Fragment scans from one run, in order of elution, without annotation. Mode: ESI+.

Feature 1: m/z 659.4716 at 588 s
(133.0878; 1000)|(177.1136; 822)|(221.1449; 504)|(188.1046; 417)|(166.0910; 381)|
(144.0773; 352)|(659.4809; 322)|(495.2693; 283)|(199.1250; 269)|(253.2830; 229)|
(499.3541; 227)|(210.1170; 223)|(146.0957; 215)|(377.2187; 213)

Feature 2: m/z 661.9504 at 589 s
(177.1136; 1000)|(133.0864; 837)|(166.0925; 562)|(144.0777; 500)|(102.0696; 424)|
(221.1385; 337)|(188.1041; 308)|(210.1226; 295)|(495.2643; 254)|(657.3676; 217)|
(333.1931; 216)|(377.2150; 201)|(439.2052; 199)|(289.1843; 198)

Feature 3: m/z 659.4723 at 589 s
(177.1139; 1000)|(133.0862; 993)|(144.0775; 558)|(221.1436; 468)|(495.2695; 398)|
(188.1043; 375)|(210.1181; 370)|(421.2565; 322)|(117.0901; 287)|(265.1650; 250)|
(124.0826; 229)|(155.0989; 222)|(377.2176; 208)|(146.0934; 204)

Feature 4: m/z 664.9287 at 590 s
(166.0892; 1000)|(177.1171; 811)|(133.0859; 688)|(144.0771; 526)|(607.3863; 486)|
(622.0269; 463)|(221.1392; 443)|(265.1683; 379)|(333.1881; 379)|(620.9175; 364)|
(495.2770; 324)|(269.0099; 320)|(421.2407; 312)|(495.2645; 308)

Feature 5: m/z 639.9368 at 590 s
(133.0872; 1000)|(177.1134; 939)|(221.1400; 558)|(144.0765; 416)|(166.0915; 386)|
(188.1039; 386)|(310.3118; 309)|(309.3317; 261)|(199.1245; 257)|(377.2244; 253)|
(134.0891; 247)|(311.3112; 242)|(254.1471; 225)|(175.0988; 217)

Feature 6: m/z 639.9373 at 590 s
(177.1148; 1000)|(133.0865; 991)|(310.3130; 355)|(144.0792; 313)|(166.0911; 294)|
(513.2604; 220)|(188.1037; 215)|(327.3347; 214)|(155.1019; 210)|(309.3248; 180)|
(289.1635; 169)|(102.0677; 162)|(377.2154; 155)|(117.0899; 152)

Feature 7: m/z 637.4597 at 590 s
(133.0875; 1000)|(177.1141; 886)|(144.0780; 356)|(310.3151; 265)|(166.0917; 240)|
(155.0984; 225)|(188.1060; 197)|(333.1945; 170)|(593.6010; 163)|(117.0926; 156)|
(221.1415; 146)|(228.9867; 146)|(347.1702; 146)|(232.1317; 134)

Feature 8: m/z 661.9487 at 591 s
(620.9100; 1000)|(177.1141; 992)|(620.4073; 936)|(133.0897; 893)|(144.0801; 554)|
(495.2700; 542)|(166.0933; 498)|(439.1983; 442)|(496.2719; 430)|(551.3293; 422)|
(309.1978; 386)|(552.3239; 386)|(333.1962; 363)|(621.9207; 363)

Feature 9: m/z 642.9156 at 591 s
(177.1161; 1000)|(144.0798; 912)|(377.2268; 749)|(199.0990; 596)|(421.2440; 582)|
(188.1026; 537)|(210.1137; 503)|(166.0920; 449)|(333.1957; 414)|(328.3394; 409)|
(310.3214; 394)|(625.3922; 379)|(469.3400; 375)|(587.5817; 335)

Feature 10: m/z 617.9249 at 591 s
(133.0864; 1000)|(615.5827; 909)|(166.0908; 625)|(177.1135; 587)|(144.0776; 550)|
(221.1381; 355)|(377.2180; 352)|(421.2419; 302)|(265.1700; 255)|(188.1051; 246)|
(155.1020; 237)|(615.4397; 203)|(117.0890; 166)|(134.0852; 164)

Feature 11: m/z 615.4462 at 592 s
(133.0866; 1000)|(177.1141; 884)|(144.0788; 581)|(221.1380; 503)|(166.0934; 465)|
(146.0951; 402)|(188.1057; 337)|(199.1280; 308)|(210.1199; 237)|(377.2183; 234)|
(333.1889; 226)|(421.2536; 221)|(117.0914; 219)|(175.0976; 212)

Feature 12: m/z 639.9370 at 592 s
(133.0860; 1000)|(177.1143; 753)|(310.3099; 693)|(598.3974; 590)|(166.0937; 574)|
(327.3375; 570)|(311.3100; 498)|(221.1394; 490)|(144.0774; 486)|(513.2604; 398)|
(309.3134; 343)|(569.3142; 343)|(613.3100; 331)|(341.3433; 323)

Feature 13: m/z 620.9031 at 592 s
(144.0788; 1000)|(227.2047; 620)|(540.0015; 615)|(177.1134; 600)|(377.2156; 555)|
(421.2327; 520)|(166.0939; 505)|(188.1008; 465)|(221.1423; 440)|(465.2739; 430)|
(378.2201; 425)|(415.9697; 425)|(210.1180; 420)|(133.0848; 415)

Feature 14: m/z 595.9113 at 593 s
(133.0866; 1000)|(177.1131; 635)|(144.0779; 438)|(310.3138; 259)|(124.0796; 234)|
(333.1852; 202)|(421.2491; 184)|(166.0907; 181)|(311.3145; 176)|(377.2146; 176)|
(131.0715; 165)|(243.1526; 152)|(102.0668; 149)|(146.0969; 149)

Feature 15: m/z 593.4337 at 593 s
(133.0873; 1000)|(177.1132; 802)|(144.0790; 720)|(166.0935; 506)|(221.1414; 493)|
(199.1248; 322)|(309.1945; 316)|(188.1015; 307)|(117.0892; 292)|(265.1679; 271)|
(134.0906; 241)|(155.0986; 241)|(573.4146; 215)|(127.1510; 200)

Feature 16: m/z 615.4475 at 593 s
(133.0870; 1000)|(177.1140; 978)|(144.0781; 434)|(227.1975; 379)|(102.0660; 316)|
(221.1391; 308)|(166.0950; 289)|(199.1272; 283)|(243.1479; 250)|(232.1313; 228)|
(615.4405; 209)|(471.3354; 206)|(333.1918; 195)|(244.1588; 181)

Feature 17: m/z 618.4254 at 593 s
(615.5817; 1000)|(616.5793; 754)|(177.1131; 555)|(166.0913; 387)|(133.0875; 350)|
(144.0800; 341)|(188.1056; 320)|(199.1030; 225)|(124.0807; 218)|(175.0989; 194)|
(155.0992; 188)|(523.2823; 188)|(221.1419; 177)|(423.2515; 175)

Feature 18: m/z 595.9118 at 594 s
(133.0862; 1000)|(177.1119; 608)|(310.3117; 365)|(144.0770; 245)|(289.1616; 179)|
(377.2177; 162)|(569.3193; 137)|(210.1244; 133)|(124.0808; 132)|(102.0678; 125)|
(311.3125; 120)|(166.0901; 105)|(309.3265; 104)|(89.0572; 99)

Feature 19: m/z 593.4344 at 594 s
(177.1133; 1000)|(133.0867; 799)|(144.0777; 589)|(310.3111; 399)|(166.0922; 396)|
(188.1028; 280)|(210.1227; 242)|(221.1353; 221)|(188.1261; 206)|(265.1595; 201)|
(102.0695; 173)|(328.3405; 169)|(232.1306; 159)|(311.3166; 158)

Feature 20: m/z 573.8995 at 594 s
(133.0867; 1000)|(177.1143; 523)|(144.0790; 405)|(166.0919; 391)|(569.3210; 324)|
(188.1033; 281)|(221.1390; 272)|(377.2178; 250)|(421.2372; 229)|(333.1900; 213)|
(134.0900; 166)|(525.2837; 158)|(124.0822; 151)|(168.1102; 140)

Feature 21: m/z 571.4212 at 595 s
(177.1133; 1000)|(133.0855; 718)|(102.0649; 353)|(166.0922; 293)|(144.0773; 291)|
(188.1061; 270)|(377.2108; 252)|(221.1385; 238)|(146.0964; 205)|(333.1946; 149)|
(497.2822; 144)|(232.1348; 137)|(134.0907; 135)|(97.0974; 130)

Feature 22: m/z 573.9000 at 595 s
(133.0866; 1000)|(177.1142; 665)|(144.0784; 469)|(188.1039; 441)|(166.0923; 385)|
(221.1432; 273)|(421.2444; 247)|(422.2505; 220)|(283.1762; 215)|(102.0695; 191)|
(155.0987; 189)|(463.2522; 174)|(526.2868; 164)|(333.1953; 156)

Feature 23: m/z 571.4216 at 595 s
(144.0773; 1000)|(133.0865; 918)|(177.1137; 537)|(166.0898; 347)|(210.1163; 314)|
(199.1283; 278)|(102.0692; 268)|(497.2825; 261)|(184.8908; 246)|(421.2502; 227)|
(377.2156; 215)|(419.2254; 213)|(221.1407; 206)|(146.0983; 197)

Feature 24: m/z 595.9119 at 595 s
(310.3144; 1000)|(221.1385; 832)|(377.2153; 724)|(177.1153; 640)|(133.0876; 617)|
(186.9991; 609)|(554.3643; 475)|(266.8916; 410)|(309.3286; 372)|(327.3348; 364)|
(144.0787; 349)|(268.9982; 303)|(333.1883; 287)|(555.3847; 283)

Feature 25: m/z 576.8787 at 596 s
(569.3106; 1000)|(166.0941; 753)|(177.1118; 718)|(421.2431; 618)|(144.0768; 542)|
(442.3297; 542)|(471.3376; 529)|(575.3784; 524)|(289.1656; 518)|(221.1432; 512)|
(210.1186; 500)|(427.3177; 483)|(333.1832; 477)|(329.2491; 465)

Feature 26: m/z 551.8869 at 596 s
(177.1151; 1000)|(133.0888; 912)|(188.1044; 447)|(221.1369; 351)|(144.0777; 336)|
(166.0944; 331)|(155.0985; 301)|(481.2590; 198)|(525.2885; 198)|(287.1487; 197)|
(333.1899; 172)|(102.0653; 164)|(178.1180; 161)|(282.2874; 158)

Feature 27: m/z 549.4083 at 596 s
(133.0869; 1000)|(177.1140; 554)|(144.0757; 499)|(166.0926; 438)|(377.2195; 244)|
(188.1021; 212)|(155.0992; 195)|(333.1842; 189)|(385.1746; 189)|(265.1682; 174)|
(421.2467; 151)|(525.2874; 149)|(117.0920; 139)|(547.3320; 136)

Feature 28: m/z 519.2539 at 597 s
(363.1740; 1000)|(307.1097; 708)|(104.9923; 313)|(308.1142; 277)|(517.3738; 277)|
(270.3166; 264)|(251.1479; 227)|(503.2311; 191)|(420.2258; 186)|(475.3016; 184)|
(476.2967; 171)|(314.8748; 163)|(161.0268; 158)|(381.1969; 150)

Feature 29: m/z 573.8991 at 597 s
(497.2827; 1000)|(532.8630; 916)|(102.1279; 827)|(177.1135; 792)|(144.0785; 743)|
(532.3530; 639)|(498.2971; 614)|(377.2118; 604)|(155.1012; 540)|(133.0846; 495)|
(519.2683; 426)|(244.9552; 411)|(419.2317; 411)|(221.1411; 381)

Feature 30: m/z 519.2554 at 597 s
(519.2621; 1000)|(363.1756; 64)|(307.1105; 44)|(251.0498; 37)|(419.2339; 24)|
(364.1728; 16)|(251.1406; 14)|(308.1094; 14)|(517.3754; 9)|(437.2456; 8)|
(357.1482; 8)|(503.2491; 8)|(358.1707; 8)|(511.0768; 7)

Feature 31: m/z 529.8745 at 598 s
(133.0862; 1000)|(144.0793; 447)|(421.2470; 374)|(221.1431; 356)|(166.0943; 335)|
(102.0668; 311)|(177.1140; 285)|(333.1934; 253)|(124.0792; 246)|(526.2862; 231)|
(309.1938; 205)|(240.1576; 194)|(481.2548; 194)|(305.1610; 186)

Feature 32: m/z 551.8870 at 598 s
(177.1138; 1000)|(133.0881; 650)|(166.0872; 528)|(254.2533; 519)|(377.2265; 468)|
(333.1929; 452)|(299.3029; 439)|(282.2798; 422)|(155.1031; 405)|(102.0685; 380)|
(255.2499; 350)|(183.2082; 338)|(298.3471; 338)|(271.2782; 312)

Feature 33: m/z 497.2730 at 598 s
(441.2166; 1000)|(495.5717; 332)|(443.2197; 299)|(186.9971; 290)|(442.2159; 207)|
(386.1619; 201)|(369.2935; 171)|(177.1176; 165)|(385.1582; 162)|(456.3609; 162)|
(189.0408; 156)|(235.0496; 156)|(416.3008; 156)|(197.2230; 153)

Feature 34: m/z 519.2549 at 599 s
(519.2626; 1000)|(363.1729; 83)|(307.1107; 60)|(419.2380; 29)|(251.0498; 25)|
(308.1140; 16)|(475.3029; 11)|(420.2386; 11)|(270.3153; 10)|(517.3707; 9)|
(364.1792; 8)|(309.1149; 7)|(251.1408; 6)|(137.1395; 6)

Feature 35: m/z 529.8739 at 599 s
(133.0883; 1000)|(177.1136; 590)|(221.1423; 583)|(377.2103; 530)|(188.1046; 496)|
(499.3547; 387)|(525.2978; 376)|(527.4447; 304)|(144.0811; 290)|(367.2082; 290)|
(526.2873; 290)|(367.1853; 278)|(481.2641; 271)|(175.0984; 263)

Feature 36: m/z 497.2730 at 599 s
(413.2679; 1000)|(441.2172; 954)|(442.2234; 634)|(494.5596; 365)|(385.1600; 342)|
(184.8887; 301)|(428.2445; 274)|(186.9926; 256)|(458.3553; 247)|(366.1933; 233)|
(413.3332; 228)|(268.9958; 224)|(133.0854; 219)|(145.0661; 219)

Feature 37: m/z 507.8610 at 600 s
(177.1153; 1000)|(166.0896; 512)|(221.1458; 419)|(133.0878; 350)|(481.2559; 342)|
(271.2775; 317)|(377.2197; 297)|(254.2492; 276)|(155.1018; 256)|(289.1739; 236)|
(144.0786; 228)|(269.7044; 228)|(63.0191; 224)|(202.9443; 224)

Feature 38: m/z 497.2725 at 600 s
(413.2693; 1000)|(441.2169; 987)|(414.2646; 713)|(495.2822; 560)|(186.9949; 497)|
(442.2186; 433)|(301.1497; 357)|(367.2944; 357)|(184.8938; 344)|(311.3114; 344)|
(415.2836; 344)|(302.1455; 331)|(495.2990; 331)|(189.0110; 325)

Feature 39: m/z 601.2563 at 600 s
(519.2626; 1000)|(520.2657; 401)|(521.2675; 157)|(598.3977; 63)|(357.1505; 48)|
(598.8954; 47)|(133.0947; 47)|(436.1907; 42)|(209.1151; 41)|(510.3316; 41)|
(102.1229; 39)|(532.8695; 37)|(239.1082; 37)|(521.1107; 37)

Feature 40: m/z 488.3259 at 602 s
(184.8879; 1000)|(251.0535; 838)|(307.1136; 621)|(485.3866; 567)|(346.7924; 554)|
(363.1751; 493)|(185.8964; 473)|(144.0787; 412)|(188.1033; 412)|(177.1154; 385)|
(481.3366; 385)|(139.0302; 365)|(486.2615; 351)|(104.9954; 345)

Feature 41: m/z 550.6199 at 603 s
(133.0960; 1000)|(144.0786; 880)|(299.0698; 759)|(385.1813; 722)|(417.1371; 556)|
(184.8862; 528)|(510.8431; 518)|(313.1733; 509)|(409.2007; 500)|(437.2207; 482)|
(499.3668; 482)|(159.9131; 472)|(413.2999; 472)|(170.1999; 463)

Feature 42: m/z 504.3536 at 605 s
(347.1776; 1000)|(291.1184; 693)|(235.0531; 398)|(292.1172; 346)|(403.2396; 311)|
(348.1816; 308)|(404.2477; 155)|(425.2832; 130)|(405.2507; 122)|(459.3048; 111)|
(292.1578; 96)|(501.3835; 93)|(215.0836; 88)|(426.2926; 84)

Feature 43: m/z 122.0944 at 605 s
(107.0731; 1000)|(122.0976; 575)|(106.0644; 489)|(108.0742; 184)|(92.0528; 163)|
(89.0329; 138)|(120.0711; 135)|(80.9537; 128)|(107.8464; 53)

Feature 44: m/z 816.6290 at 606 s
(177.1138; 1000)|(341.3533; 370)|(133.0865; 349)|(799.5748; 336)|(385.3621; 315)|
(160.9357; 269)|(127.1471; 265)|(284.8514; 244)|(309.8113; 227)|(488.8427; 227)|
(519.2622; 227)|(664.9352; 219)|(743.0222; 219)|(257.9002; 214)

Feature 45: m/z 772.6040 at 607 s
(133.0868; 1000)|(772.6105; 679)|(177.1122; 619)|(221.1358; 438)|(755.5881; 434)|
(341.3361; 414)|(297.3200; 329)|(253.3000; 305)|(342.3441; 281)|(756.6055; 273)|
(161.1123; 261)|(309.2025; 253)|(177.1502; 249)|(222.1421; 245)

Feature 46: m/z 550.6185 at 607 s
(298.3485; 1000)|(254.2503; 859)|(242.8522; 669)|(282.2871; 570)|(104.9964; 487)|
(474.4330; 487)|(518.8382; 487)|(172.9896; 471)|(199.1266; 471)|(183.2190; 446)|
(397.2599; 446)|(129.9860; 438)|(171.1533; 438)|(228.0764; 438)

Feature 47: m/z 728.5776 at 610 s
(685.4345; 1000)|(133.0863; 534)|(686.4425; 528)|(177.1131; 295)|(728.5862; 293)|
(687.4427; 204)|(726.4882; 127)|(253.3102; 125)|(134.0876; 119)|(670.4214; 116)|
(371.0354; 108)|(111.1194; 106)|(117.0941; 106)|(725.3997; 104)

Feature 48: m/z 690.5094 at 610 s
(687.4368; 1000)|(686.4670; 294)|(686.4314; 282)|(688.8726; 227)|(177.1154; 214)|
(219.1096; 214)|(421.2910; 210)|(270.9865; 206)|(687.5551; 202)|(229.2106; 198)|
(505.3538; 198)|(103.9600; 193)|(301.1202; 193)|(324.9627; 193)

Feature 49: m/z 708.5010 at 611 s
(495.2657; 1000)|(551.3273; 805)|(607.3917; 674)|(663.4546; 487)|(552.3336; 344)|
(664.4565; 302)|(496.2713; 279)|(608.3991; 257)|(439.2048; 222)|(665.4590; 111)|
(497.2701; 90)|(440.2135; 83)|(708.4916; 55)|(553.3329; 54)

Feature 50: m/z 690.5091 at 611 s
(687.4464; 1000)|(686.4416; 574)|(605.4055; 406)|(648.3812; 400)|(688.5112; 394)|
(505.2418; 374)|(449.2997; 368)|(186.9962; 348)|(688.4535; 348)|(346.1525; 329)|
(551.3270; 323)|(320.0915; 310)|(261.2229; 290)|(361.0147; 284)

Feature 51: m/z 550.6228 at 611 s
(550.6301; 1000)|(298.3373; 104)|(427.3381; 101)|(129.9909; 75)|(122.0667; 72)|
(357.2591; 71)|(459.7283; 70)|(468.9752; 68)|(297.2747; 67)|(371.1602; 66)|
(460.5302; 65)|(124.0765; 63)|(547.5392; 63)|(385.1808; 62)

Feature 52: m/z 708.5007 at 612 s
(495.2666; 1000)|(663.4512; 970)|(551.3282; 814)|(607.3882; 773)|(552.3339; 587)|
(608.3914; 493)|(664.4557; 482)|(496.2729; 414)|(439.2053; 195)|(553.3340; 163)|
(665.4623; 125)|(609.4055; 116)|(440.2067; 103)|(383.1438; 99)

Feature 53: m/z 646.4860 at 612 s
(646.4941; 1000)|(178.1141; 94)|(149.1348; 70)|(565.1260; 68)|(169.1897; 64)|
(508.3700; 64)|(643.4725; 64)|(269.0156; 60)|(644.4668; 60)|(174.1241; 58)|
(446.7146; 58)|(527.4116; 58)|(211.9859; 57)|(288.2175; 57)

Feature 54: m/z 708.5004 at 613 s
(607.3938; 1000)|(663.4556; 871)|(551.3277; 862)|(495.2663; 740)|(608.3962; 489)|
(552.3337; 444)|(664.4554; 334)|(496.2693; 207)|(439.2063; 197)|(357.0743; 175)|
(609.3953; 139)|(356.0757; 138)|(373.1020; 108)|(449.1263; 89)

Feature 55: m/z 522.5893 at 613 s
(519.2627; 1000)|(520.2650; 677)|(357.1294; 292)|(308.1163; 223)|(363.1732; 223)|
(298.3538; 183)|(442.2207; 177)|(324.2957; 169)|(270.3207; 163)|(225.1252; 152)|
(363.2393; 152)|(514.2877; 152)|(227.1999; 149)|(474.3512; 146)

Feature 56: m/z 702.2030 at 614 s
(355.0715; 1000)|(281.0534; 429)|(359.0274; 423)|(371.1043; 376)|(223.0674; 356)|
(356.0731; 302)|(341.0164; 276)|(300.0625; 253)|(299.0656; 234)|(285.0110; 209)|
(429.0904; 196)|(225.0493; 189)|(342.0196; 165)|(267.0019; 161)

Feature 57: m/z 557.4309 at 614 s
(555.4448; 1000)|(537.4462; 507)|(187.9981; 445)|(554.3800; 418)|(133.0867; 404)|
(424.9103; 404)|(227.0778; 384)|(322.9211; 384)|(223.0684; 377)|(238.8531; 370)|
(347.1259; 356)|(134.0948; 349)|(423.7184; 349)|(495.5533; 349)

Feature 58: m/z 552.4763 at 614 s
(550.6318; 1000)|(177.1158; 235)|(535.4565; 211)|(283.1761; 170)|(133.0875; 145)|
(240.1544; 105)|(537.4624; 104)|(327.1454; 89)|(536.4556; 89)|(255.2409; 82)|
(342.3466; 77)|(144.0836; 71)|(447.4022; 71)|(195.1308; 70)

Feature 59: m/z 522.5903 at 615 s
(519.2656; 1000)|(520.2645; 773)|(298.3522; 439)|(251.0489; 387)|(270.3202; 301)|
(133.0866; 238)|(363.1720; 208)|(271.3104; 193)|(369.2903; 186)|(439.3153; 186)|
(386.1703; 182)|(363.2698; 175)|(409.1753; 175)|(437.2422; 175)

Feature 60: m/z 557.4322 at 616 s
(557.4389; 1000)|(285.0129; 69)|(224.8867; 60)|(116.1274; 56)|(207.0928; 41)|
(427.8709; 41)|(128.1135; 40)|(282.2835; 39)|(555.2385; 39)|(281.1487; 39)|
(554.8777; 38)|(133.0871; 37)|(157.1019; 37)|(337.0379; 37)

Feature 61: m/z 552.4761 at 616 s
(550.6300; 1000)|(133.0848; 154)|(282.2782; 126)|(283.1776; 103)|(469.3890; 101)|
(253.2687; 85)|(177.1131; 77)|(187.9518; 77)|(172.9768; 73)|(129.9908; 72)|
(195.1172; 72)|(221.1451; 70)|(550.7231; 70)|(199.1241; 68)

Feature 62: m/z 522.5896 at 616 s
(519.2660; 1000)|(520.2663; 676)|(270.3195; 217)|(298.3491; 200)|(227.2025; 175)|
(97.0627; 152)|(519.3990; 149)|(124.0830; 146)|(245.1636; 146)|(184.8946; 144)|
(240.2196; 144)|(293.9922; 141)|(383.1673; 135)|(360.2366; 132)

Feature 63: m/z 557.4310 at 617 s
(129.9907; 1000)|(122.0380; 687)|(555.4273; 637)|(519.2794; 616)|(294.0021; 596)|
(269.9524; 485)|(198.9892; 475)|(223.0570; 475)|(255.2294; 475)|(495.2872; 475)|
(322.9469; 465)|(371.1494; 465)|(555.5518; 465)|(133.0875; 455)

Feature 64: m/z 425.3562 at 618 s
(425.3623; 1000)|(343.2356; 47)|(285.3420; 39)|(246.1173; 38)|(242.2397; 37)|
(253.0093; 37)|(377.2621; 36)|(207.9722; 34)|(423.1950; 32)|(285.2580; 31)|
(168.1774; 30)|(341.2895; 30)|(218.1537; 30)|(170.1405; 29)

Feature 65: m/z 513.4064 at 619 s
(186.9960; 1000)|(481.4937; 640)|(104.9972; 628)|(133.0820; 628)|(184.9811; 616)|
(159.9712; 581)|(184.8952; 558)|(249.9473; 558)|(327.1954; 547)|(185.8991; 535)|
(479.5148; 535)|(492.9671; 535)|(511.5003; 535)|(342.1718; 523)

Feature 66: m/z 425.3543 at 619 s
(328.2042; 1000)|(97.0649; 966)|(165.1102; 966)|(407.1914; 931)|(344.2365; 897)|
(261.1364; 880)|(102.0870; 862)|(343.2127; 862)|(199.0459; 828)|(423.1954; 828)|
(327.1028; 810)|(384.3600; 793)|(295.2317; 776)|(340.3174; 776)

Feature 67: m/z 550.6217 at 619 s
(550.6295; 1000)|(535.4629; 113)|(179.1139; 108)|(171.1408; 103)|(226.9973; 101)|
(125.1385; 94)|(232.1252; 91)|(202.0166; 89)|(254.2382; 89)|(184.8921; 87)|
(196.1333; 87)|(236.9887; 87)|(261.9082; 86)|(170.0941; 79)

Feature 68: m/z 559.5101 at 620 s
(557.4421; 1000)|(234.1929; 525)|(171.1434; 466)|(184.8959; 441)|(419.8965; 441)|
(273.0890; 432)|(515.3266; 424)|(133.1088; 398)|(523.4066; 398)|(395.1872; 390)|
(308.8190; 381)|(211.0957; 364)|(293.7439; 364)|(505.3138; 364)

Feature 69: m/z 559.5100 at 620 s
(557.4412; 1000)|(556.7859; 246)|(395.2143; 241)|(186.9972; 233)|(517.3456; 233)|
(174.1400; 229)|(418.3815; 224)|(289.3026; 220)|(544.3655; 220)|(171.1510; 212)|
(175.0738; 212)|(151.0254; 207)|(129.9885; 203)|(339.1550; 203)

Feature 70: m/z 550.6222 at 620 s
(298.3595; 1000)|(443.3237; 839)|(444.3270; 828)|(156.9923; 747)|(489.2437; 678)|
(127.1408; 655)|(341.1721; 644)|(218.2625; 609)|(469.3819; 609)|(141.1650; 586)|
(385.1629; 586)|(311.3081; 575)|(138.0916; 563)|(228.9847; 552)

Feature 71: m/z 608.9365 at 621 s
(173.1560; 1000)|(355.0667; 590)|(310.3155; 580)|(282.2770; 550)|(311.2239; 490)|
(282.0589; 450)|(211.9891; 395)|(283.2926; 385)|(327.3388; 385)|(443.3104; 380)|
(565.5710; 375)|(231.1968; 365)|(281.2907; 315)|(309.3220; 310)

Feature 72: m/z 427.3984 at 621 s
(425.3567; 1000)|(218.1568; 359)|(424.1034; 347)|(297.1991; 323)|(149.1326; 318)|
(171.1432; 318)|(381.2159; 306)|(425.3082; 288)|(184.8951; 282)|(217.1066; 282)|
(425.2139; 276)|(307.0459; 259)|(104.9945; 253)|(262.8870; 247)

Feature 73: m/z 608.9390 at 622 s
(310.3148; 1000)|(282.2787; 754)|(281.2971; 623)|(566.5621; 569)|(429.2816; 479)|
(565.5618; 413)|(605.4406; 413)|(355.0786; 407)|(299.3048; 395)|(209.1293; 383)|
(115.1159; 365)|(104.0510; 347)|(233.1842; 341)|(281.0517; 335)

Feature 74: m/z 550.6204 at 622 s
(550.6281; 1000)|(184.8926; 105)|(124.1250; 74)|(385.1702; 73)|(284.8213; 69)|
(494.2700; 68)|(229.1710; 67)|(176.2032; 65)|(219.1798; 65)|(296.2978; 65)|
(299.3554; 65)|(417.8666; 64)|(506.3276; 63)|(321.3409; 62)

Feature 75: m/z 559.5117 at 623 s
(559.5154; 1000)|(557.4479; 331)|(271.2804; 157)|(520.2570; 157)|(129.9901; 142)|
(480.4682; 137)|(311.6690; 134)|(515.3159; 134)|(228.9873; 128)|(248.2428; 125)|
(104.9862; 122)|(117.0978; 122)|(164.9232; 114)|(112.9604; 111)

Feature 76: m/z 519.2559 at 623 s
(519.2625; 1000)|(517.3681; 247)|(374.2088; 173)|(298.3495; 153)|(476.3060; 153)|
(213.0961; 148)|(270.3200; 148)|(140.0730; 145)|(195.7986; 134)|(376.1500; 131)|
(517.3175; 131)|(159.1420; 125)|(329.1585; 125)|(121.1170; 122)

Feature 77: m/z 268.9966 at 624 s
(104.9890; 1000)|(158.2049; 141)|(98.9820; 138)|(267.1689; 114)|(184.9913; 106)|
(186.9964; 106)|(105.9929; 103)|(224.1321; 103)|(247.0564; 98)|(225.1902; 92)|
(239.1628; 68)

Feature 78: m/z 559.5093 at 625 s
(557.4399; 1000)|(557.4893; 331)|(124.0826; 297)|(230.9953; 297)|(291.2405; 286)|
(399.2910; 286)|(510.8332; 286)|(123.1152; 274)|(479.0735; 263)|(320.0973; 257)|
(486.4178; 257)|(125.9324; 251)|(291.8848; 251)|(476.0794; 246)

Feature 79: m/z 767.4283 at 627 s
(685.4389; 1000)|(686.4423; 443)|(102.1293; 127)|(687.4441; 115)|(685.5498; 69)|
(688.4461; 61)|(103.1335; 51)|(367.7295; 50)|(378.9832; 50)|(266.8995; 49)|
(765.5329; 48)|(108.0792; 47)|(751.3185; 45)|(438.2869; 43)

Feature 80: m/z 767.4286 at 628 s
(685.4390; 1000)|(686.4398; 494)|(687.4476; 171)|(102.1277; 84)|(688.4299; 48)|
(686.6520; 47)|(686.5337; 45)|(765.5232; 37)|(734.6240; 35)|(652.8849; 34)|
(274.1905; 33)

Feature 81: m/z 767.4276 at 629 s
(685.4385; 1000)|(686.4390; 713)|(102.1276; 160)|(687.4431; 144)|(764.5174; 51)|
(103.1312; 38)|(688.4432; 34)|(689.8192; 34)

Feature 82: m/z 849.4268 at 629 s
(685.4359; 1000)|(686.4427; 519)|(687.4416; 102)|(686.5441; 58)|(104.9920; 54)|
(186.9981; 51)|(689.9445; 40)|(685.5588; 38)|(175.8448; 33)

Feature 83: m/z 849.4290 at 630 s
(685.4404; 1000)|(686.4411; 569)|(186.9977; 127)|(687.4486; 120)|(104.9919; 64)|
(688.4411; 34)

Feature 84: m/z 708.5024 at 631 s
(495.2734; 1000)|(551.3352; 915)|(607.3961; 882)|(663.4620; 668)|(552.3389; 330)|
(664.4644; 304)|(496.2760; 303)|(608.3997; 292)|(439.2126; 191)|(665.4679; 92)|
(553.3419; 71)|(440.2139; 54)|(609.4011; 53)|(383.1453; 35)

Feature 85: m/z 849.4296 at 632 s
(685.4413; 1000)|(686.4465; 580)|(687.4462; 112)|(186.9975; 59)|(104.9949; 35)

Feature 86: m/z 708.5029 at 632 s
(551.3368; 1000)|(495.2742; 988)|(607.4000; 916)|(663.4642; 774)|(608.4034; 403)|
(552.3401; 402)|(664.4669; 335)|(496.2774; 299)|(439.2125; 239)|(553.3415; 93)|
(609.4071; 92)|(497.2810; 70)|(665.4689; 68)|(440.2162; 45)

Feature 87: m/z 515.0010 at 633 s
(186.9996; 1000)|(269.0043; 482)|(104.9938; 301)|(188.0018; 96)|(184.8945; 76)|
(270.0052; 40)|(266.8975; 38)|(348.9047; 31)|(513.4236; 31)

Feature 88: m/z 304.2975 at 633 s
(212.2414; 1000)|(91.0553; 215)|(184.8962; 180)|(212.1798; 142)|(74.0515; 122)|
(130.8849; 119)|(213.2478; 119)|(154.9923; 116)|(92.0539; 113)|(165.9587; 105)|
(92.0978; 96)|(139.9337; 96)|(109.1314; 84)|(96.9327; 81)

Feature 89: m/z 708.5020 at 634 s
(551.3379; 1000)|(495.2748; 982)|(607.4003; 944)|(663.4651; 894)|(608.4022; 448)|
(552.3421; 435)|(664.4686; 416)|(496.2760; 343)|(439.2121; 167)|(665.4675; 118)|
(609.4085; 97)|(553.3430; 86)|(440.2137; 65)|(497.2863; 53)

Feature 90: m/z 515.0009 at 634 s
(186.9998; 1000)|(269.0053; 430)|(104.9936; 339)|(266.8969; 80)|(188.0043; 71)|
(184.8930; 64)|(270.0078; 50)

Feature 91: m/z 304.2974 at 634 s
(212.2428; 1000)|(91.0532; 256)|(213.2425; 177)|(92.0560; 116)|(184.8944; 109)|
(302.2845; 109)|(156.1806; 107)|(285.1410; 105)|(161.0946; 102)|(214.2482; 100)|
(294.7536; 91)|(246.2330; 67)|(276.1601; 67)|(214.7572; 65)

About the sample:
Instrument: impact
Study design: Marine sea surface water and sea spray aerosol samples were collected over a period of weeks in a mesocosm-type study (CAICE). Surface water was extracted on C18 or carbon (CARB) solid-phase filters and compared with aerosol samples by LC-MS.
Material: sea surface water
Method: injection 20 uL
Extract: carbon solid-phase filter
Dataset: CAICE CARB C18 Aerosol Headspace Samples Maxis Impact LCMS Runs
